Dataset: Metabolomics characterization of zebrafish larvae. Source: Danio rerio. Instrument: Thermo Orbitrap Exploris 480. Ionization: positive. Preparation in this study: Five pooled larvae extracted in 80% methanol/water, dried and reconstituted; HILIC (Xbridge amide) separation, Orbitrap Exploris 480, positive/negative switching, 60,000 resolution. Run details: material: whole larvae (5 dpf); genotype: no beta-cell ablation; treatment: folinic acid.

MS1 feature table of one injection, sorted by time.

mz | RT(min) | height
215.070 | 1.08 | 1.1e5
135.102 | 1.09 | 2.2e5
163.133 | 1.09 | 2.2e5
175.090 | 1.11 | 1.8e5
322.186 | 1.11 | 1.0e5
152.057 | 1.12 | 4.2e5
708.513 | 1.12 | 1.2e5
315.253 | 1.12 | 7.5e4
479.345 | 1.12 | 7.0e4
146.064 | 1.13 | 1.8e5
501.359 | 1.13 | 7.7e4
852.604 | 1.17 | 8.9e4
820.585 | 1.17 | 7.0e4
822.594 | 1.18 | 1.1e5
786.601 | 1.18 | 7.7e4
118.086 | 1.19 | 5.6e5
774.601 | 1.19 | 1.7e5
159.113 | 1.19 | 1.4e5
136.062 | 1.21 | 5.5e5
85.076 | 1.25 | 4.6e5
101.071 | 1.25 | 1.4e5
866.620 | 1.25 | 7.6e4
158.096 | 1.32 | 2.5e5
230.140 | 1.34 | 7.3e4
268.104 | 1.35 | 2.2e5
112.051 | 1.35 | 1.2e5
199.180 | 1.39 | 2.9e5
89.107 | 1.40 | 1.6e5
118.086 | 1.50 | 5.7e5
246.206 | 1.50 | 5.1e5
111.055 | 1.55 | 7.1e4
332.331 | 1.56 | 9.8e4
247.210 | 1.56 | 7.7e4
252.109 | 1.61 | 1.3e5
186.058 | 1.63 | 7.3e4
242.981 | 1.75 | 2.6e5
302.128 | 1.76 | 1.1e5
289.133 | 1.76 | 1.1e5
448.107 | 1.79 | 1.9e5
668.099 | 1.79 | 9.5e4
663.144 | 1.80 | 5.3e5
238.026 | 1.80 | 2.5e5
220.999 | 1.80 | 1.3e5
878.180 | 1.80 | 1.2e5
141.042 | 1.80 | 8.2e4
427.357 | 1.82 | 1.0e5
446.375 | 1.82 | 8.8e4
365.037 | 1.85 | 4.0e5
344.226 | 1.85 | 1.5e5
330.210 | 1.85 | 1.4e5
416.268 | 1.86 | 3.1e5
516.209 | 1.86 | 2.2e5
153.048 | 1.86 | 2.1e5
336.311 | 1.86 | 1.8e5
182.081 | 1.86 | 1.8e5
233.005 | 1.86 | 1.5e5
301.118 | 1.86 | 9.7e4
428.364 | 1.86 | 8.8e4
316.194 | 1.86 | 7.1e4
318.054 | 1.87 | 2.7e5
250.032 | 1.87 | 1.8e5
319.284 | 1.87 | 1.7e5
444.299 | 1.87 | 1.1e5
364.342 | 1.87 | 7.0e4
287.096 | 1.88 | 3.3e5
460.294 | 1.88 | 3.3e5
504.321 | 1.88 | 2.4e5
341.178 | 1.88 | 1.9e5
424.364 | 1.88 | 1.5e5
488.325 | 1.88 | 1.3e5
380.337 | 1.88 | 1.3e5
363.311 | 1.88 | 1.1e5
285.081 | 1.88 | 1.0e5
307.039 | 1.88 | 8.4e4
429.373 | 1.89 | 6.2e5
511.345 | 1.89 | 3.7e5
294.043 | 1.89 | 2.2e5
344.189 | 1.89 | 2.1e5
327.163 | 1.89 | 1.8e5
468.390 | 1.89 | 1.6e5
309.054 | 1.89 | 9.6e4
548.346 | 1.89 | 9.2e4
532.353 | 1.89 | 9.1e4
408.368 | 1.89 | 7.1e4
453.278 | 1.91 | 5.5e5
860.571 | 1.91 | 2.3e5
458.234 | 1.91 | 1.2e5
512.416 | 1.91 | 1.0e5
311.237 | 1.91 | 8.4e4
438.266 | 1.91 | 7.8e4
528.372 | 1.92 | 2.6e5
420.315 | 1.92 | 1.4e5
431.294 | 1.92 | 8.5e4
432.218 | 1.92 | 7.6e4
496.257 | 1.92 | 7.1e4
427.263 | 1.93 | 3.3e5
360.221 | 1.94 | 4.2e5
362.236 | 1.94 | 3.8e5
364.252 | 1.94 | 2.5e5
390.267 | 1.94 | 1.2e5
526.320 | 1.94 | 1.0e5
386.236 | 1.94 | 9.1e4
434.293 | 1.94 | 7.8e4
346.205 | 1.95 | 6.9e5
336.221 | 1.95 | 5.3e5
348.221 | 1.95 | 4.1e5
358.205 | 1.95 | 3.3e5
350.236 | 1.95 | 2.7e5
382.205 | 1.95 | 2.4e5
388.252 | 1.95 | 2.2e5
384.220 | 1.95 | 2.1e5
394.168 | 1.95 | 1.3e5
380.189 | 1.95 | 1.2e5
812.571 | 1.95 | 1.1e5
524.306 | 1.95 | 1.1e5
337.143 | 1.95 | 1.1e5
373.215 | 1.95 | 1.0e5
378.172 | 1.95 | 1.0e5
325.201 | 1.95 | 8.8e4
418.299 | 1.95 | 8.5e4
270.106 | 1.95 | 8.0e4
412.252 | 1.96 | 2.0e5
434.236 | 1.96 | 2.0e5
867.517 | 1.96 | 1.6e5
406.262 | 1.96 | 1.6e5
420.278 | 1.96 | 1.1e5
368.153 | 1.96 | 8.2e4
452.248 | 1.96 | 7.2e4
322.205 | 1.98 | 5.0e5
224.092 | 1.98 | 2.3e5
454.262 | 1.98 | 8.7e4
342.137 | 1.98 | 8.7e4
436.309 | 1.98 | 7.4e4
330.173 | 1.99 | 6.3e5
308.189 | 1.99 | 6.1e5
351.076 | 1.99 | 2.8e5
460.237 | 1.99 | 2.5e5
814.587 | 1.99 | 2.2e5
318.173 | 1.99 | 2.0e5
392.247 | 1.99 | 1.6e5
328.157 | 1.99 | 1.5e5
348.111 | 1.99 | 1.4e5
849.506 | 1.99 | 1.1e5
87.625 | 1.99 | 9.8e4
344.153 | 1.99 | 9.4e4
477.264 | 1.99 | 9.3e4
271.119 | 1.99 | 7.6e4
306.173 | 2.00 | 5.2e5
85.076 | 2.00 | 4.5e5
456.242 | 2.00 | 3.8e5
788.573 | 2.00 | 3.4e5
426.231 | 2.00 | 2.2e5
492.312 | 2.00 | 1.8e5
454.226 | 2.00 | 1.7e5
304.158 | 2.00 | 1.7e5
380.116 | 2.00 | 7.7e4
295.190 | 2.00 | 7.2e4
473.268 | 2.00 | 7.0e4
428.247 | 2.01 | 9.3e4
294.173 | 2.02 | 3.2e5
378.231 | 2.02 | 2.7e5
292.158 | 2.02 | 2.5e5
408.220 | 2.02 | 2.4e5
364.215 | 2.02 | 2.1e5
454.389 | 2.02 | 1.8e5
381.170 | 2.02 | 1.5e5
401.342 | 2.02 | 1.4e5
358.186 | 2.02 | 1.3e5
400.215 | 2.02 | 1.1e5
408.277 | 2.02 | 8.9e4
398.198 | 2.02 | 8.5e4
363.159 | 2.02 | 8.3e4
532.331 | 2.02 | 8.3e4
349.144 | 2.02 | 7.1e4
165.091 | 2.04 | 2.9e5
376.216 | 2.04 | 2.2e5
302.142 | 2.04 | 1.8e5
462.174 | 2.04 | 1.7e5
376.252 | 2.04 | 1.7e5
446.073 | 2.04 | 1.3e5
316.121 | 2.04 | 1.3e5
394.262 | 2.04 | 9.3e4
428.210 | 2.05 | 2.2e5
318.137 | 2.05 | 1.5e5
474.216 | 2.05 | 7.9e4
172.072 | 2.07 | 4.5e5
278.142 | 2.07 | 3.6e5
380.247 | 2.07 | 1.9e5
330.246 | 2.07 | 1.7e5
314.106 | 2.07 | 1.3e5
87.625 | 2.07 | 1.0e5
233.190 | 2.07 | 9.1e4
290.142 | 2.07 | 8.4e4
424.215 | 2.07 | 8.0e4
466.176 | 2.08 | 3.6e5
249.000 | 2.08 | 3.3e5
449.149 | 2.08 | 2.8e5
348.184 | 2.08 | 2.5e5
274.011 | 2.08 | 1.5e5
304.121 | 2.08 | 1.5e5
